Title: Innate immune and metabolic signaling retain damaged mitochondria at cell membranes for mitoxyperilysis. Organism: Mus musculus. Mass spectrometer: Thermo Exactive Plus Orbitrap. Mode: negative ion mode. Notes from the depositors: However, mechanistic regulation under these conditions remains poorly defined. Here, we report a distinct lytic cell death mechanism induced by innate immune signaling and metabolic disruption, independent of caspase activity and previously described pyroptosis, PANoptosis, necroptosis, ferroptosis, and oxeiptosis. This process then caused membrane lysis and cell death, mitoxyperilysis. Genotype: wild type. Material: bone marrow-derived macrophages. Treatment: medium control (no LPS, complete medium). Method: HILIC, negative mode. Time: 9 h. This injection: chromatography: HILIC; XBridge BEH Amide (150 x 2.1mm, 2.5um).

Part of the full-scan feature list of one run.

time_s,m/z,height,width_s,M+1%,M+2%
1165,154.028,2.8e5,41,-,-
1165,236.030,2.5e5,31,-,-
1165,99.006,2.2e5,63,-,-
1165,463.999,1.5e5,31,-,-
1165,236.971,1.2e5,41,-,-
1165,160.962,1.1e5,24,-,-
1165,233.978,6.7e4,36,-,-
1165,140.987,5.6e4,22,-,-
1165,342.979,5.1e4,38,-,-
1165,266.078,5.1e4,41,-,-
1165,362.107,2.7e4,14,-,-
1167,490.006,5.5e5,24,17,-
1167,234.976,2.8e5,48,-,-
1167,243.997,2.5e5,38,-,-
1167,181.009,1.4e5,56,-,-
1167,263.012,1.2e5,58,-,-
1167,326.942,8.7e4,48,-,-
1167,206.968,8.1e4,44,-,-
1167,567.006,5.7e4,14,-,-
1167,450.041,4.4e4,19,-,-
1170,319.566,7.3e5,7,-,-
1170,360.568,2.9e5,10,-,-
1170,267.936,6.1e4,12,-,-
1170,280.104,6.1e4,17,-,-
1170,341.026,4.5e4,12,-,-
1170,417.037,4.2e4,24,-,-
1170,335.034,4.0e4,24,-,-
1172,402.995,9.2e4,108,-,-
1172,288.971,5.1e4,39,-,-
1172,385.938,3.9e4,26,-,-
1174,266.088,2.9e5,17,-,-
1174,430.094,6.8e4,7,-,-
1174,248.986,5.0e4,29,-,-
1174,424.977,3.8e4,12,-,-
1174,382.551,3.7e4,24,-,-
1177,345.017,8.9e5,12,-,-
1177,326.043,7.3e5,10,-,-
1177,333.530,6.7e5,12,-,-
1177,317.058,6.7e5,10,-,-
1177,689.049,4.7e5,12,24,49
1177,328.048,4.6e5,10,-,-
1177,304.061,4.3e5,12,-,-
1177,667.065,4.1e5,12,22,52
1177,272.088,4.1e5,10,-,-
1177,328.058,3.7e5,12,-,-
1177,355.010,3.6e5,12,28,-
1177,841.101,3.6e5,10,29,-
1177,306.568,3.0e5,7,-,-
1177,344.521,2.8e5,12,-,-
1177,334.125,2.3e5,19,-,-
1177,335.024,2.2e5,12,-,-
1177,350.040,1.8e5,10,-,-
1177,361.996,1.8e5,12,-,-
1177,345.519,1.8e5,14,-,-
1177,356.008,1.6e5,12,-,-
1177,260.136,1.6e5,14,-,-
1177,439.022,1.4e5,7,-,-
1177,711.031,1.4e5,10,-,-
1177,259.141,1.4e5,10,-,-
1177,346.015,1.1e5,10,-,-
1177,267.090,1.0e5,34,-,-
1177,348.091,9.7e4,17,-,-
1177,146.025,8.2e4,171,-,-
1177,733.012,7.0e4,10,-,-
1177,213.002,6.6e4,29,-,-
1177,144.959,6.2e4,39,-,-
1177,120.017,5.7e4,41,-,-
1177,853.057,5.5e4,10,-,-
1177,199.170,4.7e4,34,-,-
1177,156.028,4.5e4,29,-,-
1177,211.001,4.5e4,76,-,-
1177,205.160,4.1e4,140,-,-
1177,225.995,3.7e4,24,-,-
1177,215.015,3.6e4,37,-,-
1179,426.162,1.6e5,10,-,-
1179,449.225,1.3e5,10,-,-
1179,862.372,8.1e4,12,-,-
1179,307.080,7.9e4,12,-,-
1179,396.011,6.4e4,10,-,-
1179,197.970,5.4e4,44,-,-
1179,416.129,5.2e4,17,-,-
1179,144.025,4.5e4,29,-,-
1179,144.067,4.2e4,32,-,-
1179,301.956,4.0e4,29,-,-
1179,335.525,3.6e4,10,-,-
1179,179.976,3.4e4,36,-,-
1179,813.980,2.7e4,44,-,-
1182,140.973,1.1e5,14,-,-
1182,531.228,1.0e5,10,-,-
1182,233.028,4.6e4,41,-,-
1182,103.957,4.5e4,41,-,-
1182,363.054,4.3e4,76,-,-
1182,149.945,4.0e4,43,-,-
1182,268.130,3.1e4,32,-,-
1184,274.152,5.1e5,12,10,-
1184,356.155,1.2e5,12,-,-
1184,319.094,5.7e4,24,-,-
1184,316.979,4.2e4,34,-,-
1184,135.020,3.9e4,52,-,-
1184,318.068,3.3e4,22,-,-
1184,412.941,3.1e4,20,-,-
1184,292.010,3.0e4,12,-,-
1184,443.021,3.0e4,111,-,-
1184,303.013,3.0e4,15,-,-
1186,846.796,5.8e5,10,75,-
1186,807.262,1.8e5,10,94,-
1186,141.000,7.8e4,22,-,-
1186,410.945,5.8e4,22,-,-
1186,657.256,5.3e4,15,-,-
1186,299.006,4.1e4,24,-,-
1186,93.034,3.9e4,70,-,-
1189,646.221,5.1e5,20,27,9
1189,586.199,2.2e5,20,23,-
1189,628.211,1.2e5,20,-,-
1189,829.273,1.2e5,17,-,-
1189,849.396,1.2e5,10,-,-
1189,396.136,1.0e5,12,-,-
1189,756.762,8.8e4,12,-,-
1189,668.203,8.7e4,12,-,-
1189,630.633,7.1e4,15,-,-
1189,608.180,6.6e4,7,-,-
1189,478.139,5.0e4,12,-,-
1189,785.244,4.7e4,17,-,-
1189,390.000,4.4e4,24,-,-
1189,241.030,4.3e4,25,-,-
1189,258.047,4.2e4,34,-,-
1189,175.043,4.2e4,27,-,-
1189,301.163,3.9e4,10,-,-
1189,141.052,3.8e4,29,-,-
1189,140.983,3.7e4,17,-,-
1189,341.974,3.6e4,43,-,-
1189,391.288,2.8e4,17,-,-
1191,425.081,9.1e5,15,13,9
1191,232.130,8.1e5,25,7,-
1191,481.000,3.6e5,15,16,46
1191,143.991,3.5e5,36,-,-
1191,447.062,3.5e5,12,-,-
1191,265.075,3.4e5,51,-,-
1191,314.133,3.1e5,15,12,-
1191,171.028,2.0e5,58,-,-
1191,469.044,1.7e5,10,-,-
1191,221.031,1.5e5,37,-,-
1191,244.141,1.4e5,15,-,-
1191,502.982,1.2e5,12,-,-
1191,524.963,8.0e4,7,-,-
1191,140.973,7.8e4,17,-,-
1191,326.144,7.5e4,10,-,-
1191,729.259,4.0e4,15,-,-
1191,242.103,3.3e4,29,-,-
1191,198.918,3.2e4,27,-,-
1191,351.112,3.1e4,22,-,-
1191,303.048,2.7e4,20,-,-
1194,434.178,2.4e5,10,-,-
1194,504.977,7.2e4,10,-,-
1194,259.970,6.5e4,53,-,-
1194,301.052,6.3e4,46,-,-
1194,326.111,5.2e4,15,-,-
1194,179.056,5.1e4,22,-,-
1194,239.996,4.1e4,17,-,-
1194,185.043,2.8e4,10,-,-
1194,126.056,2.7e4,39,-,-
1196,302.147,3.2e5,10,-,-
1196,428.068,2.9e5,12,-,-
1196,179.038,2.5e5,36,-,-
1196,510.071,1.4e5,12,-,-
1196,204.988,1.0e5,12,-,-
1196,592.074,9.9e4,10,-,-
1196,324.129,7.9e4,10,-,-
1196,503.161,6.6e4,22,-,-
1196,197.093,5.9e4,34,-,-
1196,156.991,5.0e4,97,-,-
1196,170.043,3.0e4,36,-,-
1196,176.044,2.7e4,10,-,-
1199,134.047,4.9e5,32,-,-
1199,236.065,2.8e5,29,-,-
1199,324.083,1.9e5,20,-,-
1199,346.064,1.9e5,15,-,-
1199,406.086,1.2e5,15,-,-
1199,286.991,8.6e4,12,-,-
1199,215.051,5.4e4,34,-,-
1199,182.059,5.3e4,50,-,-
1199,715.244,4.5e4,10,-,-
1199,250.046,4.2e4,17,-,-
1199,204.053,4.0e4,22,-,-
1199,495.936,3.6e4,27,-,-
1199,368.994,3.6e4,10,-,-
1199,843.994,3.1e4,42,-,-
1201,651.213,2.3e5,12,42,-
1201,558.697,1.6e5,10,-,-
1201,414.210,1.5e5,10,-,-
1201,355.160,1.4e5,7,-,-
1201,783.248,1.4e5,20,-,-
1201,562.187,1.3e5,12,-,-
1201,642.208,8.2e4,10,-,-
1201,854.794,6.5e4,10,-,-
1201,287.447,6.4e4,17,-,-
1201,483.262,4.5e4,29,-,-
1201,111.020,2.7e4,27,-,-
1204,89.024,8.4e5,179,-,-
1204,145.062,2.7e5,40,-,-
